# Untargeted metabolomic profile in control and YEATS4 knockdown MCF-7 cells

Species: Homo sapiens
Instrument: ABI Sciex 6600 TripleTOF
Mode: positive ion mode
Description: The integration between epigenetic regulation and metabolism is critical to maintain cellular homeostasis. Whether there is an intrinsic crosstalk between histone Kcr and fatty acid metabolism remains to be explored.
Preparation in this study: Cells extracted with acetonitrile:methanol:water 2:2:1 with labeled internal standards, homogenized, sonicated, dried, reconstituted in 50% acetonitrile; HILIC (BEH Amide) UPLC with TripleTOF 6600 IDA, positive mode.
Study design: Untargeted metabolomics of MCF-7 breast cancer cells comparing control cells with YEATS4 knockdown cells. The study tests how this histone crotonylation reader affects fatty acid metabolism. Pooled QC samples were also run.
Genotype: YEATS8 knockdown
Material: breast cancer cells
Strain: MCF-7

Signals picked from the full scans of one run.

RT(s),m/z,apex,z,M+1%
349,406.148,8.0e3,1,17
349,524.156,7.5e3,2,42
349,608.183,6.8e3,2,51
349,499.163,6.8e3,1,19
349,692.213,6.6e3,2,56
349,252.105,6.1e3,-,-
349,207.021,6.1e3,-,-
349,711.196,5.8e3,1,32
349,673.227,5.6e3,1,31
349,879.256,5.1e3,1,34
349,776.240,5.0e3,2,62
349,230.121,4.2e3,-,-
349,1199.397,3.7e3,-,-
349,860.271,3.4e3,2,82
349,1047.313,3.1e3,1,54
349,1193.380,3.0e3,1,49
349,705.177,2.9e3,1,37
349,947.315,2.4e3,2,99
349,167.027,2.3e3,-,-
349,863.782,2.2e3,-,-
349,146.637,2.2e3,-,-
349,1009.343,2.0e3,1,62
349,873.238,2.0e3,1,51
349,616.171,2.0e3,-,-
349,83.796,1.9e3,-,-
349,689.707,1.9e3,-,-
349,1112.865,1.5e3,-,-
350,521.146,1.2e4,1,22
350,1025.320,1.0e4,1,40
350,315.126,4.9e3,-,-
350,129.662,4.6e3,-,-
350,505.167,2.5e3,1,43
350,841.288,2.4e3,1,47
350,683.187,2.0e3,-,-
350,773.238,1.8e3,2,118
350,1041.294,1.7e3,1,96
350,402.164,1.6e3,-,-
351,203.121,3.3e3,-,-
351,467.242,2.8e3,-,-
351,260.206,2.8e3,-,-
351,700.198,2.5e3,-,-
351,112.042,2.3e3,-,-
351,86.062,3.0e3,-,-
351,463.233,2.4e3,-,-
351,532.139,2.2e3,-,-
351,359.217,1.5e3,-,-
352,92.100,1.3e4,-,-
352,280.102,5.6e3,-,-
352,681.206,4.4e3,1,33
352,215.147,4.3e3,-,-
352,743.378,2.7e3,2,86
352,1017.326,2.5e3,1,39
352,73.060,2.3e3,-,-
352,331.222,2.1e3,-,-
352,296.079,1.6e3,-,-
353,258.120,1.2e4,-,-
353,513.146,5.2e3,1,22
353,88.042,4.5e3,-,-
353,177.029,3.9e3,-,-
353,574.262,3.3e3,-,-
353,155.047,3.2e3,-,-
353,290.077,2.3e3,-,-
353,384.218,2.0e3,-,-
353,317.088,1.7e3,-,-
353,843.251,1.7e3,-,-
353,658.292,1.7e3,-,-
353,507.131,1.5e3,-,-
353,789.417,1.4e4,1,32
353,373.227,1.4e4,2,43
353,479.240,1.1e4,2,46
353,133.064,9.2e3,1,7
353,563.269,7.1e3,2,60
353,783.409,4.8e3,1,44
353,571.256,4.6e3,2,39
353,262.138,4.3e3,-,-
353,476.232,3.8e3,2,37
353,957.475,3.6e3,1,43
353,560.262,3.6e3,-,-
353,392.203,3.5e3,-,-
353,849.264,3.4e3,1,33
353,217.115,2.8e3,-,-
353,345.089,2.8e3,-,-
353,60.046,2.5e3,-,-
353,655.785,2.4e3,-,-
353,529.120,2.4e3,1,17
353,490.231,2.4e3,-,-
353,395.209,2.4e3,2,40
353,805.396,2.3e3,1,59
353,206.062,2.2e3,-,-
353,354.091,2.0e3,-,-
353,312.059,1.9e3,-,-
353,690.373,1.9e3,-,-
353,599.376,1.9e3,-,-
353,655.285,1.8e3,-,-
353,644.292,1.8e3,2,79
353,935.495,1.8e3,1,59
353,647.298,1.5e3,2,62
354,332.108,5.8e3,1,19
354,310.125,5.5e3,-,-
354,132.080,4.4e3,-,-
354,292.113,3.7e3,-,-
354,410.183,3.2e3,-,-
354,906.520,2.5e3,1,58
354,504.251,2.4e3,-,-
354,697.182,1.8e3,1,49
354,375.251,1.6e3,-,-
355,274.100,5.2e3,1,17
355,247.137,5.0e3,1,10
355,341.195,3.0e3,-,-
355,357.190,2.9e3,-,-
355,350.115,2.5e3,-,-
355,213.106,2.2e3,-,-
355,858.263,1.6e3,-,-
355,227.107,3.7e3,-,-
355,145.680,3.4e3,-,-
355,187.114,2.9e3,-,-
355,60.082,2.6e3,-,-
356,287.147,2.1e3,-,-
357,123.059,7.3e3,-,-
357,389.229,6.0e3,1,19
357,192.080,4.5e3,-,-
357,288.239,3.9e3,-,-
357,446.288,2.7e3,1,36
357,126.106,2.0e3,-,-
357,168.082,1.5e3,-,-
357,136.065,4.3e3,-,-
357,212.108,4.3e3,-,-
357,190.124,3.8e3,-,-
357,173.098,3.2e3,-,-
357,229.126,3.0e3,-,-
357,327.178,2.2e3,-,-
357,246.191,2.0e3,-,-
357,1156.501,1.9e3,1,53
357,381.097,1.8e3,1,25
357,228.082,1.7e3,-,-
358,547.321,1.4e4,1,30
358,257.099,5.5e3,-,-
358,255.107,4.2e3,-,-
358,71.953,1.7e3,-,-
358,361.153,1.5e3,-,-
359,385.144,1.4e4,1,20
359,176.133,2.1e3,-,-
359,439.158,1.6e3,-,-
359,536.164,2.1e3,-,-
360,83.062,1.5e4,-,-
360,93.047,8.9e3,1,7
360,95.063,6.9e3,-,-
360,81.046,4.2e3,-,-
360,82.055,2.9e3,-,-
360,200.048,2.0e3,-,-
360,422.122,2.0e3,-,-
360,194.039,1.5e3,-,-
361,467.156,1.4e4,1,18
361,483.131,8.8e3,1,19
361,138.106,2.0e3,-,-
361,820.473,1.6e3,-,-
361,817.144,1.6e3,-,-
361,245.120,1.5e3,-,-
362,118.090,1.6e4,1,9
362,464.135,8.1e3,-,-
362,380.163,7.6e3,-,-
362,816.476,6.0e3,-,-
362,457.162,5.1e3,-,-
362,816.312,4.6e3,3,121
362,816.811,4.3e3,-,-
362,100.079,3.6e3,-,-
362,979.567,2.7e3,-,-
362,756.347,2.4e3,-,-
362,979.972,1.9e3,-,-
362,984.171,1.7e3,-,-
362,820.309,1.7e3,-,-
362,700.266,1.5e3,-,-
363,722.256,2.7e3,-,-
363,962.390,1.3e4,1,39
363,619.216,8.2e3,1,41
363,618.236,6.2e3,-,-
363,340.112,4.8e3,-,-
363,189.093,3.9e3,-,-
363,140.006,3.9e3,-,-
363,750.303,3.4e3,-,-
363,262.616,3.3e3,-,-
363,613.208,2.7e3,-,-
363,867.320,2.7e3,1,60
363,606.243,2.4e3,-,-
363,627.198,2.2e3,-,-
363,273.106,1.6e3,-,-
363,343.089,1.6e3,-,-
364,526.218,1.2e4,1,17
364,361.224,1.0e4,-,-
364,1029.461,9.3e3,1,58
364,783.333,9.2e3,-,-
364,940.394,8.2e3,1,82
364,1067.426,8.2e3,1,71
364,673.761,7.3e3,2,46
364,417.252,6.4e3,-,-
364,746.790,6.1e3,-,-
364,923.395,5.4e3,-,-
364,442.142,5.4e3,-,-
364,898.316,5.0e3,-,-
364,1059.438,3.1e3,-,-
